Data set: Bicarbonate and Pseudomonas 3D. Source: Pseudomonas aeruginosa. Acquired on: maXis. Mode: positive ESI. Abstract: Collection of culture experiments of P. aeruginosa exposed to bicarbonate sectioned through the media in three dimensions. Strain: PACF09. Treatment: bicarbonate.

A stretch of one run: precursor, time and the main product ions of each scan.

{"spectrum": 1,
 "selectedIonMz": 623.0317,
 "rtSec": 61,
 "peaks": {"289.9572": 25, "337.9596": 27, "393.9659": 29, "410.8026": 29, "416.9655": 26, "424.8238": 29, "444.4739": 26, "457.0074": 31, "460.3791": 26, "475.4796": 26, "477.9774": 50, "540.0028": 99, "550.5116": 26, "623.0255": 100}}

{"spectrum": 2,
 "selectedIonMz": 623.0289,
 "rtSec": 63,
 "peaks": {"208.9665": 28, "282.9395": 27, "309.9841": 27, "336.9737": 28, "391.2631": 36, "411.9718": 29, "456.0857": 27, "475.9916": 49, "477.9856": 40, "519.0774": 37, "527.9871": 27, "540.0071": 100, "558.0099": 38, "623.0375": 76}}

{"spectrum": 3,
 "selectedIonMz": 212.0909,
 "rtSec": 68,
 "peaks": {"90.9021": 9, "140.0474": 11, "142.0504": 12, "156.0764": 11, "165.0371": 12, "167.0863": 13, "168.0699": 100, "181.0764": 12, "181.0994": 10, "182.0785": 13, "183.0919": 21, "194.0700": 13, "196.0647": 20, "197.0680": 23}}

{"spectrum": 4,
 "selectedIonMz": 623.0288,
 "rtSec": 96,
 "peaks": {"170.9628": 37, "228.9627": 38, "278.0194": 35, "287.9401": 39, "291.9747": 35, "319.2035": 35, "413.9836": 35, "416.9738": 37, "455.9839": 50, "473.3886": 35, "540.0127": 100, "558.0321": 52, "579.9319": 39, "623.0272": 100}}

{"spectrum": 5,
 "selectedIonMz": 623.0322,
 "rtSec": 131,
 "peaks": {"206.9658": 38, "247.9250": 42, "358.9066": 47, "371.9738": 44, "439.7348": 41, "452.8148": 40, "457.9857": 41, "475.9775": 72, "478.0303": 55, "484.7878": 44, "539.8975": 41, "540.0089": 94, "559.0189": 47, "623.0384": 100}}

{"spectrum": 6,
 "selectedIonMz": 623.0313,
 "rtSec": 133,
 "peaks": {"289.9540": 46, "311.9614": 38, "339.8628": 41, "357.3868": 43, "359.2456": 41, "475.9874": 35, "477.9894": 33, "481.0574": 32, "484.7134": 34, "540.0126": 100, "548.2059": 36, "558.0234": 33, "560.8063": 40, "623.0309": 95}}

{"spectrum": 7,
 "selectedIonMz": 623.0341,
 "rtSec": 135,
 "peaks": {"205.9718": 66, "206.9686": 54, "311.9473": 53, "313.2511": 59, "351.9587": 68, "365.9716": 56, "393.9778": 80, "399.1627": 53, "404.9339": 59, "472.4291": 59, "476.0002": 63, "477.9950": 69, "540.0084": 100, "541.0211": 54}}

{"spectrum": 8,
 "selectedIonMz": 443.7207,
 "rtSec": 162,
 "peaks": {"103.0603": 15, "175.0228": 13, "187.0730": 15, "189.0854": 15, "219.0208": 12, "233.0673": 100, "234.0709": 17, "312.8639": 15, "334.9005": 13, "336.0364": 12, "342.8665": 13, "353.1900": 14, "400.2670": 14, "425.8320": 12}}

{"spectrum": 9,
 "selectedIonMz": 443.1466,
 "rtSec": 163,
 "peaks": {"86.0580": 38, "99.0639": 13, "127.0775": 12, "199.0641": 13, "208.1225": 12, "215.1375": 15, "233.0667": 100, "234.0728": 16, "283.0933": 14, "303.0657": 11, "307.0687": 12, "320.1772": 11, "359.0229": 11, "376.3143": 16}}

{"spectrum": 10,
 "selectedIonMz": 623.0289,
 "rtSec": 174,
 "peaks": {"81.0329": 47, "209.0610": 36, "227.0833": 49, "286.1424": 39, "305.1868": 36, "310.0117": 34, "318.9722": 35, "393.9843": 35, "419.9862": 40, "478.0919": 35, "490.9201": 36, "518.0764": 35, "539.9927": 48, "623.0280": 100}}

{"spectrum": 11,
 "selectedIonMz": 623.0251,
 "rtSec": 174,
 "peaks": {"149.0549": 42, "187.1057": 46, "204.9829": 54, "286.1416": 62, "354.0573": 45, "384.8627": 43, "404.0911": 46, "413.9673": 77, "436.1486": 43, "455.9849": 56, "509.3055": 47, "540.0076": 100, "553.7343": 47, "620.8531": 49}}

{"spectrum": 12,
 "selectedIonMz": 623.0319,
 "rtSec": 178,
 "peaks": {"140.0699": 41, "186.9563": 41, "195.0296": 44, "242.0047": 42, "243.9878": 44, "255.1093": 41, "387.0833": 53, "438.2279": 46, "444.2522": 45, "450.7108": 47, "476.9940": 49, "502.5726": 60, "520.8955": 43, "623.0347": 100}}

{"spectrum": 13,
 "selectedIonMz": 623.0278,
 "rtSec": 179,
 "peaks": {"171.0772": 43, "248.9243": 36, "337.1782": 37, "342.1384": 36, "351.9810": 58, "371.9698": 36, "395.8889": 44, "403.0280": 38, "411.2299": 36, "477.9965": 39, "511.2590": 36, "540.0179": 100, "541.0019": 53, "623.0311": 93}}

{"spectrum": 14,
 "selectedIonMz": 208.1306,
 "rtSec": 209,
 "peaks": {"77.0377": 10, "80.8863": 8, "109.9376": 12, "114.0478": 9, "118.0520": 8, "133.8842": 9, "140.0527": 14, "141.0586": 14, "150.0714": 8, "168.0679": 100, "168.1131": 9, "181.0863": 9, "183.0913": 35, "196.0622": 41}}

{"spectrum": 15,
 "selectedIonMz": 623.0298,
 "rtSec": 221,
 "peaks": {"105.9868": 43, "209.0587": 45, "278.8920": 45, "373.9625": 43, "390.9492": 47, "391.2086": 40, "405.2022": 45, "431.2975": 47, "432.8965": 53, "455.9760": 60, "466.9369": 47, "477.9834": 41, "558.0142": 55, "623.0298": 100}}

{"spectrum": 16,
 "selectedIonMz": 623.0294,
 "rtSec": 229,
 "peaks": {"156.0791": 38, "324.9435": 40, "371.9623": 41, "400.1920": 40, "413.9716": 46, "427.3517": 43, "455.9904": 50, "475.9830": 44, "477.9685": 58, "478.8886": 43, "505.2454": 42, "540.0128": 76, "540.0823": 40, "623.0266": 100}}

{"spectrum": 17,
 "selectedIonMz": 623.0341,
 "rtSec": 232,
 "peaks": {"102.8547": 57, "167.0788": 57, "229.9806": 68, "242.0325": 76, "289.9473": 59, "303.1179": 72, "314.9457": 61, "344.1748": 56, "406.9605": 56, "475.9927": 84, "540.0135": 95, "541.0080": 89, "558.0123": 59, "623.0293": 100}}

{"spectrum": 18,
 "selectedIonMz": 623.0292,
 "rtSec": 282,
 "peaks": {"197.9661": 63, "228.8422": 53, "240.0910": 53, "288.9357": 62, "331.9750": 54, "352.9574": 68, "358.8759": 64, "370.4376": 56, "393.9846": 62, "401.9669": 55, "432.1021": 56, "476.0022": 75, "558.0071": 95, "623.0294": 100}}

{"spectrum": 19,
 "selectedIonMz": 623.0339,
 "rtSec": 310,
 "peaks": {"87.0399": 92, "158.0620": 74, "173.0248": 74, "197.0751": 100, "225.0423": 74, "299.9834": 86, "383.1004": 73, "390.2808": 74, "413.1427": 81, "461.2367": 71, "484.2667": 74, "539.9994": 92, "541.0078": 95, "623.0309": 92}}

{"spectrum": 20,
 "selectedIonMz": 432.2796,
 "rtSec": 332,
 "peaks": {"117.9916": 28, "118.9197": 31, "155.0104": 33, "245.1408": 29, "260.1595": 30, "268.0999": 26, "272.0821": 38, "285.1807": 24, "295.1828": 33, "311.8066": 24, "349.0520": 26, "364.2962": 24, "384.1827": 25, "432.2762": 100}}

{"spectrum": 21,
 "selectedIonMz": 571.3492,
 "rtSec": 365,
 "peaks": {"166.9682": 10, "176.0685": 11, "259.1282": 10, "286.1797": 100, "287.1828": 20, "313.1805": 11, "335.1990": 10, "345.1746": 10, "349.0817": 9, "378.1636": 13, "394.8571": 11, "434.1873": 10, "446.1349": 9, "463.1084": 10}}

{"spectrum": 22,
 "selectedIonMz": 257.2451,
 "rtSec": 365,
 "peaks": {"90.0475": 7, "120.0343": 6, "130.0649": 13, "133.0506": 6, "138.9990": 6, "146.0590": 20, "147.0669": 41, "175.0622": 100, "176.0686": 9, "183.0628": 6, "186.0595": 23, "188.0709": 27, "189.0777": 6, "197.0743": 8}}

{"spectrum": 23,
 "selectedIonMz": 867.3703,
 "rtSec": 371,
 "peaks": {"339.1741": 3, "437.1896": 4, "452.1973": 4, "453.1676": 100, "453.2526": 3, "454.1684": 27, "455.1646": 11, "456.1708": 6, "513.1035": 3, "571.0673": 3, "628.9280": 3, "644.0121": 3, "676.1530": 3, "828.9769": 3}}

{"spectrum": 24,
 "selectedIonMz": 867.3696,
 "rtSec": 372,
 "peaks": {"149.1350": 7, "153.1328": 5, "406.7836": 6, "409.0157": 7, "437.1799": 7, "437.2119": 7, "438.1901": 14, "453.1678": 100, "453.2513": 9, "454.1738": 27, "455.1709": 16, "457.9809": 8, "669.9281": 6, "848.9949": 5}}

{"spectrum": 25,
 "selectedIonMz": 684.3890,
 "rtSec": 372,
 "peaks": {"240.0941": 8, "263.0595": 13, "270.1868": 100, "271.1844": 29, "272.2017": 68, "272.2412": 11, "272.2550": 11, "273.2050": 20, "323.1468": 8, "368.1877": 9, "420.2270": 11, "429.1817": 10, "437.1940": 18, "591.2255": 10}}

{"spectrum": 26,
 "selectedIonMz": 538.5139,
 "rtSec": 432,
 "peaks": {"95.0863": 23, "102.0657": 15, "140.0635": 15, "252.2735": 16, "253.2864": 13, "264.2683": 100, "265.2685": 18, "265.2950": 15, "266.2733": 17, "282.2795": 19, "323.2358": 15, "327.1933": 15, "345.2148": 14, "502.5076": 14}}

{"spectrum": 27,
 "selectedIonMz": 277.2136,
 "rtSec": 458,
 "peaks": {"99.9880": 15, "107.0493": 12, "111.0492": 11, "121.0281": 47, "142.9783": 11, "147.0700": 12, "149.0237": 100, "150.0282": 13, "174.0591": 10, "174.1404": 10, "175.0611": 18, "178.0654": 10, "188.0733": 13, "202.0932": 12}}

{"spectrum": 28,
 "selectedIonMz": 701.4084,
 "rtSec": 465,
 "peaks": {"139.1516": 13, "163.2140": 18, "183.1599": 17, "184.0740": 100, "303.0730": 13, "306.9054": 14, "321.2339": 17, "333.2516": 13, "349.2402": 13, "375.1665": 13, "393.2911": 13, "563.5082": 30, "563.5706": 13, "701.4091": 29}}

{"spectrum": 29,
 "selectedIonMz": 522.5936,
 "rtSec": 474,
 "peaks": {"118.0931": 20, "121.1016": 18, "130.0662": 21, "184.0757": 24, "192.0512": 18, "225.0990": 18, "253.1381": 20, "264.2653": 45, "266.1378": 26, "269.1067": 18, "295.1829": 19, "347.1643": 19, "371.3374": 18, "522.5934": 100}}

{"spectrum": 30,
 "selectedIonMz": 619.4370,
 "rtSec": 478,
 "peaks": {"222.0287": 29, "240.1033": 32, "269.0902": 26, "302.1412": 36, "321.2408": 100, "321.2913": 26, "343.2253": 30, "349.2710": 32, "350.2702": 46, "366.3020": 25, "540.0035": 33, "541.0103": 26, "575.2974": 27, "619.4315": 59}}
